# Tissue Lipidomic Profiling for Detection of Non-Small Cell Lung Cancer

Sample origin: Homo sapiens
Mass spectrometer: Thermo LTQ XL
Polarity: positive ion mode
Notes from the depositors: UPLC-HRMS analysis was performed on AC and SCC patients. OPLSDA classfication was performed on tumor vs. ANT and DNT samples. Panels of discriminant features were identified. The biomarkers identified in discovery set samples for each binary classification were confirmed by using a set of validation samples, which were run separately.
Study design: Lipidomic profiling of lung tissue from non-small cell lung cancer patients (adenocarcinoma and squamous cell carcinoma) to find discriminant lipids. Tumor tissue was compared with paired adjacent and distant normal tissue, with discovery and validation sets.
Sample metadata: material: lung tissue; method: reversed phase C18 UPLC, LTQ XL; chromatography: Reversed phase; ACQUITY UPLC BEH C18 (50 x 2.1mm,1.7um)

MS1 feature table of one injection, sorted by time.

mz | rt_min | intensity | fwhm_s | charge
121.122 | 0.45 | 1.4e5 | 15 | -
173.078 | 0.52 | 1.9e5 | 15 | -
406.328 | 0.52 | 9.2e4 | 11 | -
344.227 | 0.58 | 1.3e5 | 19 | -
143.048 | 0.58 | 1.3e5 | 11 | -
166.122 | 0.58 | 1.0e5 | 15 | -
300.201 | 0.58 | 9.9e4 | 19 | -
388.253 | 0.58 | 9.6e4 | 19 | -
273.487 | 0.58 | 5.9e4 | 26 | -
432.277 | 0.58 | 5.7e4 | 19 | -
476.304 | 0.58 | 5.7e4 | 19 | -
130.108 | 0.58 | 5.6e4 | 11 | -
130.049 | 0.58 | 5.2e4 | 15 | -
218.139 | 0.58 | 4.2e4 | 26 | -
123.055 | 0.64 | 1.9e5 | 22 | -
104.110 | 0.64 | 1.7e5 | 15 | -
218.211 | 0.64 | 1.7e5 | 11 | -
120.065 | 0.64 | 1.6e5 | 15 | -
262.238 | 0.64 | 5.0e4 | 22 | -
283.735 | 0.64 | 4.9e4 | 47 | -
199.102 | 0.64 | 4.3e4 | 18 | -
172.133 | 0.64 | 4.1e4 | 33 | -
117.074 | 0.64 | 3.0e4 | 11 | -
228.196 | 0.70 | 1.7e5 | 22 | -
287.244 | 0.70 | 9.6e4 | 18 | -
384.308 | 0.70 | 9.2e4 | 15 | -
244.190 | 0.70 | 5.0e4 | 26 | -
474.283 | 0.70 | 4.8e4 | 15 | -
116.052 | 0.70 | 4.8e4 | 15 | -
214.180 | 0.70 | 3.6e4 | 22 | -
100.075 | 0.70 | 2.8e4 | 29 | -
318.281 | 0.76 | 2.2e5 | 15 | -
189.052 | 0.76 | 1.9e5 | 22 | -
286.311 | 0.76 | 1.2e5 | 11 | -
316.285 | 0.76 | 7.5e4 | 15 | -
134.044 | 0.76 | 3.4e4 | 36 | -
199.098 | 0.76 | 3.0e4 | 33 | -
753.517 | 0.82 | 1.2e5 | 11 | -
468.307 | 0.88 | 1.7e5 | 11 | -
416.336 | 0.88 | 1.3e5 | 11 | -
360.327 | 0.88 | 9.4e4 | 18 | -
422.302 | 0.88 | 6.8e4 | 22 | -
286.274 | 0.88 | 6.5e4 | 11 | -
134.063 | 0.88 | 6.2e4 | 22 | -
324.290 | 0.94 | 1.1e5 | 18 | -
326.286 | 0.94 | 6.5e4 | 15 | -
371.362 | 0.94 | 2.9e4 | 18 | -
112.087 | 0.94 | 2.5e4 | 22 | -
199.095 | 0.94 | 1.9e4 | 22 | -
412.378 | 1.00 | 1.5e5 | 11 | -
548.299 | 1.00 | 1.4e5 | 11 | -
399.394 | 1.00 | 1.2e5 | 11 | -
314.305 | 1.00 | 1.1e5 | 11 | -
408.286 | 1.00 | 9.9e4 | 18 | -
392.313 | 1.00 | 6.2e4 | 15 | -
429.404 | 1.00 | 4.6e4 | 18 | -
531.349 | 1.00 | 4.0e4 | 15 | -
556.440 | 1.00 | 3.2e4 | 15 | -
326.305 | 1.06 | 2.1e5 | 15 | -
286.310 | 1.06 | 2.0e5 | 15 | -
278.248 | 1.06 | 1.7e5 | 15 | 1
414.357 | 1.06 | 1.7e5 | 11 | -
397.378 | 1.06 | 9.2e4 | 15 | -
406.328 | 1.06 | 6.6e4 | 18 | 1
468.389 | 1.06 | 5.0e4 | 18 | -
295.274 | 1.06 | 2.0e4 | 22 | -
344.315 | 1.06 | 2.0e4 | 22 | -
121.122 | 1.12 | 1.3e5 | 162 | -
548.370 | 1.12 | 1.2e5 | 11 | -
156.077 | 1.12 | 9.9e4 | 58 | -
328.321 | 1.12 | 4.6e4 | 15 | -
476.274 | 1.12 | 3.0e4 | 22 | -
482.403 | 1.12 | 2.1e4 | 15 | -
330.300 | 1.18 | 3.1e4 | 22 | -
216.159 | 1.18 | 2.8e4 | 15 | -
102.127 | 1.25 | 2.1e5 | 15 | -
376.318 | 1.25 | 2.0e5 | 15 | 1
399.394 | 1.25 | 1.5e5 | 11 | -
468.307 | 1.25 | 1.2e5 | 11 | -
650.437 | 1.25 | 2.1e4 | 22 | -
440.371 | 1.25 | 1.9e4 | 18 | -
167.013 | 1.31 | 3.0e4 | 29 | -
226.180 | 1.37 | 1.4e5 | 18 | -
561.535 | 1.37 | 1.0e5 | 11 | -
546.352 | 1.37 | 9.7e4 | 11 | -
273.290 | 1.37 | 3.4e4 | 11 | -
270.316 | 1.37 | 2.7e4 | 15 | -
199.104 | 1.37 | 2.3e4 | 58 | -
368.315 | 1.37 | 2.1e4 | 29 | -
585.531 | 1.43 | 1.8e5 | 11 | 1
452.313 | 1.43 | 9.5e4 | 15 | -
105.042 | 1.43 | 7.3e4 | 15 | -
327.337 | 1.43 | 7.1e4 | 11 | -
550.385 | 1.43 | 6.0e4 | 15 | -
272.222 | 1.43 | 4.4e4 | 15 | -
442.387 | 1.43 | 3.9e4 | 15 | -
506.357 | 1.43 | 3.3e4 | 15 | -
563.572 | 1.49 | 7.6e4 | 15 | 1
282.287 | 1.49 | 7.3e4 | 15 | -
209.153 | 1.49 | 6.4e4 | 15 | -
504.304 | 1.49 | 5.7e4 | 18 | -
793.624 | 1.49 | 4.1e4 | 15 | -
563.581 | 1.49 | 4.0e4 | 15 | -
191.143 | 1.49 | 3.5e4 | 22 | -
181.158 | 1.49 | 2.9e4 | 15 | -
198.185 | 1.49 | 1.9e4 | 18 | -
403.352 | 1.49 | 1.8e4 | 15 | -
227.164 | 1.55 | 7.5e4 | 18 | -
508.337 | 1.55 | 3.9e4 | 15 | -
370.276 | 1.55 | 3.9e4 | 15 | -
589.564 | 1.55 | 3.6e4 | 11 | -
496.355 | 1.55 | 2.7e4 | 11 | -
308.295 | 1.61 | 3.5e4 | 18 | -
366.231 | 1.61 | 2.5e4 | 22 | -
628.193 | 1.67 | 6.6e4 | 11 | -
538.385 | 1.67 | 5.4e4 | 18 | 1
615.580 | 1.67 | 3.6e4 | 18 | 1
334.310 | 1.73 | 1.9e5 | 18 | 1
488.310 | 1.73 | 7.6e4 | 11 | -
931.649 | 1.73 | 4.1e4 | 11 | -
351.336 | 1.73 | 3.9e4 | 15 | 1
492.343 | 1.73 | 2.3e4 | 22 | 1
162.112 | 1.79 | 2.8e4 | 22 | -
769.547 | 1.79 | 1.8e4 | 15 | -
196.154 | 1.86 | 1.6e5 | 22 | -
429.405 | 1.86 | 1.3e5 | 19 | 1
184.073 | 1.86 | 5.3e4 | 29 | -
240.161 | 1.86 | 3.2e4 | 15 | -
950.633 | 1.86 | 2.6e4 | 18 | 1
725.519 | 1.86 | 2.6e4 | 15 | 2
373.342 | 1.86 | 1.9e4 | 15 | -
747.532 | 1.86 | 1.9e4 | 15 | 2
562.421 | 1.86 | 1.8e4 | 18 | -
508.435 | 1.92 | 1.9e5 | 15 | 1
716.400 | 1.92 | 7.7e4 | 15 | 1
459.414 | 1.92 | 4.6e4 | 15 | -
744.431 | 1.92 | 3.8e4 | 11 | -
681.494 | 1.92 | 3.6e4 | 11 | 2
703.505 | 1.92 | 3.5e4 | 15 | -
256.227 | 1.98 | 8.2e4 | 23 | -
565.565 | 1.98 | 4.6e4 | 12 | 1
301.321 | 2.04 | 1.7e5 | 14 | -
332.292 | 2.04 | 1.1e5 | 14 | -
406.328 | 2.04 | 3.3e4 | 23 | -
637.466 | 2.04 | 2.4e4 | 18 | 2
105.042 | 2.04 | 2.0e4 | 23 | -
638.336 | 2.13 | 1.1e5 | 15 | -
578.417 | 2.13 | 3.6e4 | 19 | -
591.581 | 2.13 | 3.5e4 | 33 | 1
413.265 | 2.13 | 2.0e4 | 19 | -
593.442 | 2.13 | 2.0e4 | 15 | -
353.352 | 2.21 | 1.3e5 | 15 | -
272.222 | 2.21 | 7.1e4 | 20 | -
536.370 | 2.21 | 6.4e4 | 15 | -
459.415 | 2.21 | 2.2e4 | 26 | -
510.354 | 2.30 | 2.1e5 | 15 | -
372.293 | 2.30 | 1.5e5 | 21 | -
312.326 | 2.30 | 3.4e4 | 15 | -
534.415 | 2.30 | 3.0e4 | 21 | -
604.432 | 2.30 | 2.0e4 | 15 | -
596.414 | 2.38 | 3.9e4 | 16 | -
381.383 | 2.38 | 2.9e4 | 26 | -
355.367 | 2.38 | 2.3e4 | 26 | 1
368.424 | 2.47 | 2.0e4 | 16 | -
538.143 | 2.56 | 2.7e4 | 21 | -
564.437 | 2.64 | 8.0e4 | 16 | 1
582.375 | 2.64 | 2.3e4 | 21 | -
934.640 | 2.73 | 1.9e5 | 16 | 1
196.154 | 2.73 | 1.8e5 | 59 | -
538.422 | 2.73 | 1.5e5 | 21 | -
520.375 | 2.73 | 8.7e4 | 16 | 1
240.161 | 2.73 | 4.1e4 | 46 | 1
610.430 | 2.81 | 1.8e5 | 16 | 1
100.111 | 2.81 | 2.7e4 | 64 | -
123.091 | 2.81 | 2.0e4 | 69 | -
590.453 | 2.90 | 1.2e5 | 21 | 1
173.078 | 2.90 | 4.5e4 | 64 | -
324.216 | 2.90 | 3.6e4 | 46 | 1
546.390 | 2.90 | 3.0e4 | 16 | -
212.130 | 2.90 | 2.5e4 | 54 | -
516.424 | 2.99 | 7.9e4 | 15 | -
116.143 | 2.99 | 2.3e4 | 59 | -
488.393 | 3.07 | 8.3e4 | 17 | -
536.466 | 3.07 | 5.8e4 | 15 | -
436.341 | 3.07 | 4.5e4 | 64 | 1
373.342 | 3.07 | 3.7e4 | 46 | 1
167.013 | 3.11 | 7.3e4 | 97 | -
186.044 | 3.11 | 6.0e4 | 97 | -
226.128 | 3.11 | 3.1e4 | 101 | -
406.328 | 3.15 | 5.8e4 | 32 | -
338.333 | 3.23 | 6.3e4 | 18 | 1
675.727 | 3.23 | 3.0e4 | 14 | -
675.610 | 3.23 | 2.8e4 | 14 | 1
675.748 | 3.23 | 2.5e4 | 11 | 1
360.323 | 3.27 | 2.2e5 | 11 | 1
697.655 | 3.27 | 1.1e5 | 9 | 1
312.326 | 3.27 | 9.1e4 | 14 | 1
676.651 | 3.27 | 8.7e4 | 9 | 1
676.627 | 3.27 | 4.2e4 | 9 | -
676.736 | 3.27 | 3.3e4 | 11 | -
168.921 | 3.27 | 2.9e4 | 14 | -
759.625 | 3.27 | 2.4e4 | 16 | 1
197.174 | 3.27 | 2.3e4 | 16 | -
339.353 | 3.27 | 2.2e4 | 14 | -
197.168 | 3.31 | 2.0e4 | 14 | -
338.363 | 3.31 | 1.9e4 | 11 | -
580.433 | 3.38 | 2.3e5 | 14 | 1
606.448 | 3.38 | 1.6e5 | 14 | 1
624.446 | 3.38 | 6.2e4 | 11 | 1
422.293 | 3.42 | 3.3e4 | 25 | -
484.471 | 3.46 | 1.6e5 | 21 | 1
884.541 | 3.50 | 4.4e4 | 16 | 1
564.401 | 3.57 | 2.9e4 | 12 | 1
538.386 | 3.61 | 1.1e5 | 12 | 1
383.399 | 3.61 | 9.4e4 | 23 | 1
670.467 | 3.61 | 8.1e4 | 17 | 1
632.464 | 3.61 | 3.6e4 | 14 | 1
289.227 | 3.65 | 9.4e4 | 230 | -
167.013 | 3.65 | 6.6e4 | 96 | -
196.154 | 3.69 | 1.6e5 | 21 | -
488.393 | 3.69 | 5.5e4 | 9 | 1
173.078 | 3.69 | 3.9e4 | 110 | -
516.424 | 3.69 | 3.2e4 | 12 | 1
212.130 | 3.69 | 2.2e4 | 78 | -
698.497 | 3.69 | 1.9e4 | 9 | 1
171.149 | 3.77 | 5.2e4 | 121 | -
123.091 | 3.77 | 1.9e4 | 98 | -
195.123 | 3.85 | 5.6e4 | 112 | -
152.099 | 3.85 | 5.6e4 | 103 | -
212.149 | 3.85 | 3.8e4 | 78 | -
100.111 | 3.85 | 3.1e4 | 115 | -
647.511 | 3.85 | 2.0e4 | 14 | 1
294.137 | 3.89 | 5.7e4 | 137 | 1
324.217 | 3.89 | 4.2e4 | 61 | 1
590.453 | 3.89 | 2.5e4 | 19 | 1
860.543 | 3.93 | 1.1e5 | 17 | 1
240.161 | 3.93 | 4.0e4 | 61 | -
612.162 | 3.93 | 3.6e4 | 14 | 1
570.442 | 3.97 | 2.0e4 | 14 | 1
279.093 | 4.01 | 4.1e4 | 239 | -
673.526 | 4.05 | 3.9e4 | 12 | 1
700.490 | 4.09 | 6.1e4 | 12 | 1
196.154 | 4.17 | 1.6e5 | 98 | -
373.342 | 4.17 | 6.4e4 | 89 | -
776.521 | 4.17 | 3.5e4 | 14 | 1
594.448 | 4.17 | 2.4e4 | 12 | 1
280.162 | 4.17 | 2.1e4 | 115 | -
548.407 | 4.21 | 1.4e5 | 12 | 1
522.391 | 4.21 | 5.8e4 | 12 | 1
802.536 | 4.21 | 2.9e4 | 16 | 1
726.506 | 4.28 | 9.0e4 | 23 | 1
852.552 | 4.28 | 3.3e4 | 12 | 1
618.484 | 4.32 | 4.8e4 | 12 | 1
776.230 | 4.32 | 2.9e4 | 9 | 1
448.390 | 4.40 | 1.3e5 | 12 | 1
121.122 | 4.44 | 1.2e5 | 71 | -
447.382 | 4.44 | 8.0e4 | 9 | -
492.439 | 4.44 | 2.7e4 | 9 | 1
556.529 | 4.48 | 8.6e4 | 9 | 1
886.557 | 4.48 | 4.9e4 | 14 | 1
676.490 | 4.48 | 3.0e4 | 35 | 1
774.562 | 4.48 | 2.2e4 | 30 | 1
838.558 | 4.52 | 8.8e4 | 9 | -
1226.807 | 4.52 | 7.7e4 | 19 | 1
431.351 | 4.52 | 2.7e4 | 9 | 1
1254.838 | 4.52 | 2.1e4 | 16 | 1
436.341 | 4.56 | 1.2e5 | 84 | 1
661.526 | 4.56 | 3.1e4 | 12 | 1
443.419 | 4.60 | 2.3e4 | 79 | -
103.111 | 4.64 | 1.9e4 | 76 | -
411.430 | 4.67 | 5.0e4 | 12 | 1
703.706 | 4.67 | 3.6e4 | 12 | 1
406.328 | 4.67 | 3.6e4 | 54 | -
793.496 | 4.67 | 1.9e4 | 16 | 1
383.399 | 4.71 | 3.1e4 | 14 | 1
780.543 | 4.71 | 2.9e4 | 16 | 1
814.559 | 4.71 | 2.6e4 | 12 | -
679.707 | 4.75 | 1.9e5 | 9 | 1
121.122 | 4.75 | 1.5e5 | 14 | -
279.159 | 4.75 | 1.5e5 | 130 | -
340.357 | 4.75 | 1.4e5 | 9 | 1
862.558 | 4.75 | 1.0e5 | 12 | 1
462.146 | 4.75 | 3.9e4 | 14 | 1
677.690 | 4.75 | 3.4e4 | 14 | 1
634.480 | 4.79 | 8.5e4 | 14 | 1
878.568 | 4.79 | 7.7e4 | 12 | 1
556.509 | 4.79 | 4.8e4 | 14 | 1
687.542 | 4.79 | 2.3e4 | 14 | 1
888.573 | 4.83 | 7.7e4 | 12 | 1
538.519 | 4.87 | 2.3e5 | 12 | 1
691.537 | 4.87 | 4.9e4 | 12 | 1
168.126 | 4.91 | 2.1e4 | 25 | -
740.520 | 4.91 | 1.8e4 | 18 | 1
698.499 | 4.94 | 1.3e5 | 12 | 1
858.480 | 4.94 | 2.6e4 | 12 | 1
814.558 | 4.98 | 1.5e5 | 16 | 1
100.064 | 4.98 | 3.2e4 | 7 | -
650.534 | 4.98 | 3.0e4 | 12 | 1
116.143 | 4.98 | 2.8e4 | 114 | -
566.416 | 5.02 | 4.2e4 | 14 | 1
526.481 | 5.02 | 2.6e4 | 14 | 1
334.203 | 5.06 | 8.5e4 | 148 | -
874.541 | 5.06 | 2.9e4 | 14 | 1
1226.804 | 5.10 | 2.6e4 | 21 | 1
402.348 | 5.10 | 2.1e4 | 12 | -
808.511 | 5.10 | 1.8e4 | 21 | 1
864.573 | 5.14 | 1.5e5 | 14 | 1
328.284 | 5.14 | 1.1e5 | 123 | 1
102.091 | 5.14 | 5.2e4 | 323 | -
812.543 | 5.18 | 1.4e5 | 11 | 1
880.582 | 5.18 | 3.6e4 | 11 | 1
762.505 | 5.18 | 2.8e4 | 32 | -
428.364 | 5.18 | 2.2e4 | 11 | -
722.532 | 5.21 | 6.9e4 | 11 | -
1208.795 | 5.21 | 3.9e4 | 14 | 1
717.524 | 5.21 | 2.4e4 | 18 | -
697.524 | 5.25 | 5.9e4 | 11 | 1
678.545 | 5.25 | 4.4e4 | 14 | 1
766.536 | 5.25 | 3.7e4 | 16 | 1
445.366 | 5.25 | 1.9e4 | 36 | 1
675.569 | 5.29 | 4.8e4 | 14 | 1
926.572 | 5.29 | 4.6e4 | 14 | 1
700.488 | 5.29 | 3.7e4 | 11 | -
1238.843 | 5.33 | 9.2e4 | 11 | 1
678.485 | 5.33 | 4.1e4 | 14 | -
678.527 | 5.33 | 3.6e4 | 16 | 1
134.537 | 5.33 | 3.1e4 | 9 | -
508.471 | 5.33 | 2.3e4 | 11 | -
1169.714 | 5.40 | 1.5e5 | 11 | 1
723.539 | 5.40 | 6.6e4 | 11 | 1
701.588 | 5.40 | 5.6e4 | 16 | 1
731.529 | 5.40 | 4.5e4 | 9 | -
701.523 | 5.40 | 3.9e4 | 18 | -
701.617 | 5.40 | 2.1e4 | 16 | -
798.563 | 5.44 | 4.6e4 | 14 | 1
812.521 | 5.44 | 3.7e4 | 11 | -
776.517 | 5.44 | 3.3e4 | 11 | 1
727.555 | 5.44 | 2.9e4 | 11 | -
702.587 | 5.44 | 2.5e4 | 14 | -
1432.037 | 5.44 | 2.4e4 | 11 | 1
750.502 | 5.44 | 2.3e4 | 11 | 1
704.560 | 5.48 | 7.4e4 | 20 | -
620.500 | 5.48 | 5.7e4 | 16 | 1
830.603 | 5.48 | 5.1e4 | 16 | 1
852.548 | 5.48 | 4.5e4 | 11 | 1
850.540 | 5.48 | 4.0e4 | 13 | 1
754.511 | 5.48 | 3.9e4 | 18 | -
831.605 | 5.48 | 3.2e4 | 13 | -
726.504 | 5.48 | 2.6e4 | 20 | 1
1458.049 | 5.48 | 2.6e4 | 13 | 1
754.584 | 5.48 | 2.4e4 | 11 | -
701.499 | 5.48 | 2.2e4 | 18 | -
754.601 | 5.48 | 1.9e4 | 11 | -
748.547 | 5.52 | 6.7e4 | 20 | 1
762.525 | 5.52 | 3.8e4 | 13 | 1
704.502 | 5.52 | 2.9e4 | 22 | 1
758.495 | 5.55 | 3.1e4 | 13 | -
903.580 | 5.55 | 2.6e4 | 16 | -
622.480 | 5.55 | 2.0e4 | 11 | -
100.064 | 5.59 | 1.3e5 | 7 | -
719.569 | 5.59 | 5.6e4 | 11 | 1
726.530 | 5.59 | 5.4e4 | 9 | -
705.546 | 5.59 | 4.1e4 | 18 | 1
199.093 | 5.59 | 2.5e4 | 22 | -
1484.066 | 5.63 | 2.7e4 | 16 | 1
705.561 | 5.63 | 1.9e4 | 18 | -
926.574 | 5.66 | 1.9e5 | 11 | 1
734.566 | 5.66 | 5.6e4 | 13 | 1
773.533 | 5.66 | 4.9e4 | 11 | 1
890.587 | 5.66 | 2.8e4 | 11 | -
880.581 | 5.66 | 2.3e4 | 13 | 1
808.511 | 5.70 | 2.2e5 | 9 | 1
730.571 | 5.70 | 1.6e5 | 24 | 1
730.505 | 5.70 | 1.2e5 | 24 | 1
730.485 | 5.70 | 6.8e4 | 22 | 1
752.519 | 5.70 | 6.5e4 | 13 | -
197.158 | 5.70 | 3.2e4 | 18 | -
1170.743 | 5.70 | 3.1e4 | 9 | 1
731.595 | 5.70 | 2.7e4 | 18 | -
734.549 | 5.70 | 2.3e4 | 31 | -
1478.047 | 5.70 | 2.2e4 | 9 | -
731.587 | 5.70 | 2.1e4 | 13 | -
766.549 | 5.70 | 2.0e4 | 16 | -
1460.066 | 5.74 | 1.6e5 | 13 | 1
858.589 | 5.74 | 1.0e5 | 20 | -
416.364 | 5.74 | 9.0e4 | 7 | -
1434.049 | 5.74 | 3.8e4 | 11 | -
730.634 | 5.74 | 2.4e4 | 18 | -
730.423 | 5.74 | 2.0e4 | 16 | -
431.351 | 5.78 | 1.6e5 | 9 | -
792.552 | 5.78 | 1.6e5 | 11 | 1
730.494 | 5.78 | 6.1e4 | 24 | 1
730.465 | 5.78 | 4.6e4 | 22 | 1
730.619 | 5.78 | 3.3e4 | 20 | -
1175.699 | 5.78 | 2.8e4 | 16 | 1
199.086 | 5.78 | 2.7e4 | 33 | -
730.449 | 5.78 | 2.7e4 | 22 | -
769.498 | 5.78 | 1.9e4 | 22 | -
806.521 | 5.81 | 2.0e5 | 20 | 1
806.629 | 5.81 | 1.9e5 | 11 | 1
